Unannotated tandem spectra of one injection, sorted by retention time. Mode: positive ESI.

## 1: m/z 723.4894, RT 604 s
251.046 2
327.079 2
328.087 2
383.141 5
439.206 8
495.266 11
496.271 4
551.332 6
552.330 3
607.389 9
608.395 4
663.456 20
664.459 6
665.471 3
685.436 100
686.437 33
687.438 6
720.825 18
720.976 3
721.155 12
721.492 16
721.828 8

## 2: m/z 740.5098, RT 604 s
115.073 8
139.072 9
166.131 10
219.152 8
234.832 11
326.051 8
368.185 8
371.240 8
380.259 11
411.249 10
415.768 8
477.294 7
511.956 7
563.386 7
652.957 9
685.440 23
686.799 12
711.155 10
738.247 15
738.763 31
738.859 13
740.509 100

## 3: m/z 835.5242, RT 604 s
136.098 4
147.994 5
173.079 100
174.085 14
175.083 5
179.102 6
218.113 4
235.164 6
457.337 7
474.650 4
541.858 5
583.406 6
595.396 5
604.648 5
641.425 5
655.410 5
685.435 6
698.690 4
724.992 4
741.270 6
784.288 5
784.524 9
828.890 5
832.890 19
833.226 18
833.410 5
833.575 19
833.905 12

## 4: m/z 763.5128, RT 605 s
99.079 9
101.071 100
117.091 13
235.162 10
253.166 11
265.145 8
305.874 9
355.663 11
370.246 10
373.920 15
377.284 11
415.256 9
437.277 12
523.408 10
525.352 15
554.365 9
574.388 10
611.418 11
670.480 10
677.534 9
706.156 11
706.480 25
706.817 24
707.179 9
741.174 9
760.513 24
760.562 12
761.513 17

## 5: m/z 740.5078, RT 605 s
82.039 5
101.095 6
108.086 6
137.111 6
186.126 8
211.144 5
227.172 5
248.168 5
267.848 7
309.226 5
364.241 6
371.265 5
380.740 5
387.733 6
418.276 5
427.299 6
447.301 6
518.340 5
547.363 7
626.918 7
663.466 7
685.438 10
692.592 6
698.206 7
736.986 9
737.494 6
738.517 12
740.505 100

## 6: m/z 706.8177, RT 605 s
113.068 7
207.109 6
221.109 7
233.177 7
247.836 8
287.194 7
331.203 6
377.214 9
383.920 8
384.184 7
390.316 8
402.936 6
438.285 8
439.273 9
496.328 12
506.337 7
563.384 7
569.360 7
635.097 6
663.440 7
692.462 9
699.987 8
703.493 8
704.565 7
706.817 100

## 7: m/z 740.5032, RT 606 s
108.085 6
117.094 6
123.039 5
157.124 7
166.131 5
176.135 6
267.166 5
291.218 5
369.241 5
402.939 6
465.262 5
489.308 5
496.332 5
570.760 5
663.439 6
685.426 17
685.467 7
699.482 5
736.156 5
738.519 16
738.767 14
738.848 8
740.507 100

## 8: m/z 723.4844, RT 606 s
383.137 3
439.210 4
495.266 9
551.325 6
552.335 3
553.306 3
607.389 5
608.394 5
663.455 14
664.453 7
685.345 4
685.436 100
686.434 31
687.441 2
720.827 5
721.159 17
721.489 6
721.626 3
721.822 6
721.977 3

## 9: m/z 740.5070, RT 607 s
117.091 15
175.132 8
249.919 7
253.842 6
255.154 5
267.850 6
295.697 5
302.222 5
350.223 5
387.242 6
400.260 8
422.276 5
438.308 5
444.964 6
488.320 6
541.043 8
605.422 6
685.418 8
707.741 6
720.826 9
733.850 7
735.195 5
735.537 7
738.502 15
738.671 11
738.863 9
738.999 5
740.506 100

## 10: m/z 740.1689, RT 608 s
99.081 7
117.091 13
175.130 6
186.123 7
215.149 9
224.150 8
267.110 7
304.197 10
325.353 6
435.984 10
444.294 6
468.195 7
505.340 12
525.344 6
534.179 6
563.340 8
685.439 8
686.428 7
721.229 7
734.183 8
736.817 8
737.507 15
738.505 14
738.527 14
738.584 7
740.175 100

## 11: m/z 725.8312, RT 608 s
244.179 2
383.146 4
439.202 3
495.270 2
496.258 2
496.283 2
551.331 6
607.383 2
608.393 2
663.465 11
664.453 5
665.457 2
685.437 100
686.347 3
686.440 51
687.446 14
721.832 3
722.152 3
722.502 2
725.834 8

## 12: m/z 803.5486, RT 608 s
117.959 26
125.020 30
138.098 38
216.084 35
305.864 29
334.974 30
389.256 31
467.328 31
487.323 28
610.072 31
737.759 29
739.490 30
758.739 47
767.378 41
769.094 41
769.480 29
784.870 30
797.091 29
798.864 27
799.198 29
799.594 52
799.793 27
799.878 36
800.034 28
800.289 28
800.867 28
801.047 35
803.541 100

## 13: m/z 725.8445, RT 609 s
103.141 3
159.135 4
325.058 3
327.079 3
353.760 3
384.159 3
389.248 3
425.185 4
439.204 5
495.270 4
551.331 6
607.402 4
663.410 4
663.453 12
664.459 6
665.452 8
685.437 100
686.437 51
687.451 9
700.739 3
706.483 5
721.740 3
721.833 5
722.478 4
723.501 6
723.562 3
723.716 5
723.864 3

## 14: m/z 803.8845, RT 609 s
115.077 7
143.078 10
178.094 7
215.144 7
235.160 6
305.165 8
307.009 7
332.731 8
340.735 6
342.210 8
351.211 6
353.145 9
371.228 8
388.751 7
461.299 9
463.305 7
519.321 7
530.322 9
583.390 6
633.472 7
647.433 7
745.508 8
757.535 7
799.626 7
800.463 8
801.440 6
802.317 7
803.880 100

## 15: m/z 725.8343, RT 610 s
194.123 3
207.778 3
215.150 4
261.178 6
325.218 4
345.229 3
383.145 4
439.197 5
440.216 3
462.261 3
496.270 3
503.332 4
552.325 4
563.030 3
607.389 3
663.455 5
664.455 5
685.436 100
686.308 3
686.435 28
687.442 10
700.983 4
706.827 4
710.945 4
722.822 3
723.536 3
723.893 3
725.835 52

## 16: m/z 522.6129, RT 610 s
87.045 68
139.071 73
149.048 73
156.942 70
173.128 65
209.074 65
215.020 54
245.114 62
257.018 65
269.080 49
281.312 97
312.932 51
335.926 76
357.197 73
379.194 70
433.078 49
433.217 54
439.303 65
461.088 100
463.346 76
481.292 81
487.274 78
509.571 54
519.284 59
519.347 62
519.373 57
519.822 84
520.805 57

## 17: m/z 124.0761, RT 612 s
123.092 10
123.967 1
124.038 3
124.087 100

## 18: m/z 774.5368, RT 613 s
101.058 11
136.068 10
186.127 10
226.082 10
279.148 10
317.902 12
325.199 10
336.220 13
359.910 11
363.921 11
368.243 12
405.241 11
490.316 12
531.352 10
562.366 14
569.172 10
726.545 11
754.276 12
770.530 31
770.776 25
770.855 20
771.189 12
771.278 11
771.524 12
772.523 15
772.613 14
772.875 19
774.532 100

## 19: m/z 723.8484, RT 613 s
103.072 11
117.091 15
210.088 11
247.831 21
273.182 15
284.852 12
292.303 14
315.878 12
359.149 12
380.243 18
439.200 15
515.072 11
553.869 20
663.460 12
685.437 100
686.447 24
687.450 12
706.171 15
720.414 20
720.738 19
720.821 40
720.921 13
721.028 15
721.142 17
721.428 12
721.488 32
721.724 21
722.171 21

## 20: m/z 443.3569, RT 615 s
120.986 25
187.070 25
191.082 26
235.130 30
250.991 20
254.081 20
257.221 20
272.972 36
279.048 53
295.118 25
317.002 28
353.182 31
373.235 21
389.312 28
390.335 26
406.231 20
441.172 44
441.294 34
441.335 100

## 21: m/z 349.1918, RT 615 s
113.065 5
113.095 5
115.964 7
146.095 3
163.086 3
170.996 4
225.106 6
261.185 3
281.002 4
289.138 4
347.179 5
347.206 4
349.188 100

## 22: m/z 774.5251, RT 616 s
162.989 13
188.143 19
190.031 13
233.072 13
262.121 13
264.923 16
267.156 22
337.059 13
419.051 16
427.945 15
513.624 15
575.312 13
641.903 14
643.265 14
644.042 14
698.482 14
723.627 15
734.970 13
748.112 14
753.490 14
755.231 13
770.327 16
771.017 14
771.177 18
771.578 18
772.218 19
772.514 15
774.532 100

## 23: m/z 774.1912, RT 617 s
101.099 24
166.115 20
278.939 24
300.051 17
337.248 18
339.890 19
340.225 22
361.230 21
390.240 19
394.758 20
438.278 20
448.960 19
482.085 24
573.860 18
589.426 17
604.679 21
613.560 17
636.313 18
725.470 18
753.289 27
754.650 28
755.175 20
758.521 17
767.559 17
770.187 33
770.521 19
772.522 39
774.190 100

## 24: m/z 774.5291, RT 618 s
99.080 9
118.093 8
175.079 8
179.115 9
195.141 10
200.874 13
245.129 8
302.211 12
354.898 8
371.197 11
383.151 9
400.756 9
416.390 11
454.977 9
460.297 10
504.339 11
512.680 10
651.695 10
663.091 8
695.194 11
743.790 26
753.505 10
755.840 11
770.170 8
772.603 16
772.775 8
773.027 10
774.534 100

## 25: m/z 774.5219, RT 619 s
123.083 9
177.117 7
185.057 6
228.825 9
286.866 8
313.245 9
380.249 8
389.256 7
402.775 10
432.294 8
440.764 7
452.005 9
467.309 6
475.798 7
477.199 8
582.388 7
620.930 7
670.456 7
679.460 8
695.963 12
708.553 6
753.560 8
770.875 9
771.209 14
771.649 9
772.392 11
772.530 8
774.531 100

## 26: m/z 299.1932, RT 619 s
80.946 37
111.094 58
145.123 65
173.044 74
173.068 67
175.088 44
179.121 42
180.071 51
186.981 49
219.100 70
226.169 40
239.236 51
253.180 40
254.179 100
297.165 65
297.245 40

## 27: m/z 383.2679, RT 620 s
123.031 27
125.019 35
135.004 56
137.060 35
138.058 37
181.086 31
197.031 37
255.129 29
275.280 37
277.160 69
281.142 32
295.159 32
296.081 37
311.144 31
323.191 31
381.140 42
381.180 100
381.226 27
381.393 32

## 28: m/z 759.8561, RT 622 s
81.032 11
137.107 9
158.102 8
186.130 9
253.845 9
273.202 9
273.698 10
294.195 9
307.980 9
317.902 9
332.222 12
345.218 10
365.740 7
416.284 8
419.232 9
430.273 10
435.286 9
487.322 15
707.892 7
722.592 8
725.810 8
743.987 10
755.850 15
756.525 10
757.379 11
757.525 8
757.628 8
759.850 100

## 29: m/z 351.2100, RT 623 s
90.979 5
93.072 3
101.059 3
103.074 5
135.975 5
142.978 4
151.106 5
152.098 4
161.056 3
165.093 4
175.078 4
195.048 4
216.059 4
223.103 6
237.107 4
251.999 3
257.077 4
283.109 6
291.177 4
292.038 3
293.133 4
295.160 7
322.932 5
335.188 4
346.085 4
349.074 3
349.192 100
351.215 44

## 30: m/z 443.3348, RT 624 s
123.054 3
167.069 3
219.206 5
238.112 4
261.121 3
265.043 3
267.124 3
270.171 3
283.113 4
313.111 3
319.186 3
353.113 3
383.010 3
403.710 5
421.216 4
441.175 4
441.212 12
441.333 3
441.356 5
443.330 100

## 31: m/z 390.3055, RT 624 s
115.963 8
160.991 4
193.085 5
219.057 9
251.132 8
261.151 5
266.161 5
290.949 4
303.220 6
307.014 5
307.133 5
326.933 5
327.158 5
333.168 5
333.214 12
373.248 5
390.307 100

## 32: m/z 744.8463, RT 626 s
117.085 13
186.123 13
195.152 17
196.129 14
218.113 14
228.944 13
235.170 14
261.132 22
293.198 22
293.944 14
333.969 13
363.918 16
390.276 15
409.262 18
434.954 13
512.680 14
660.263 14
689.191 13
694.434 13
725.841 27
740.847 18
741.176 26
741.415 14
742.180 15
742.256 13
742.730 25
742.857 18
744.840 100

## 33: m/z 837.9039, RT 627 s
174.079 18
175.138 14
195.097 17
223.092 14
241.132 14
247.122 14
265.025 14
267.116 14
270.126 13
332.870 15
366.729 13
447.092 17
494.565 18
597.386 16
641.435 15
670.450 14
671.143 14
672.947 20
728.504 18
778.865 22
796.741 19
822.794 15
823.884 16
834.077 14
834.233 20
834.547 15
835.572 56
837.897 100

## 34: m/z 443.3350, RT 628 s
123.042 10
133.974 3
134.998 4
135.077 3
137.055 2
179.088 3
179.998 3
192.900 3
216.100 3
217.102 2
247.165 3
255.120 3
275.125 2
276.091 2
299.012 3
311.142 2
311.173 3
349.304 3
350.995 2
372.971 3
373.262 3
375.171 3
381.331 3
419.117 3
440.987 3
441.231 5
441.323 11
443.336 100

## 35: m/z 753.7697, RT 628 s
115.077 15
137.119 21
157.126 15
195.807 22
253.848 23
266.183 43
267.013 14
282.190 19
294.213 14
301.072 13
340.905 18
389.251 15
395.266 20
405.058 16
409.259 20
460.815 20
489.322 13
496.334 25
612.898 14
627.905 13
639.971 13
641.939 21
695.723 14
717.483 23
751.436 16
751.531 57
751.791 19
753.767 100

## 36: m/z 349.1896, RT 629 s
134.998 3
137.050 5
147.005 4
184.891 6
204.118 3
207.102 3
210.979 3
219.099 8
223.082 4
273.033 4
283.073 3
283.114 4
331.155 3
333.216 4
335.180 3
347.122 4
347.188 9
349.186 100

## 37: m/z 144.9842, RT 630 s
121.966 100
123.965 2
131.964 17
144.983 17
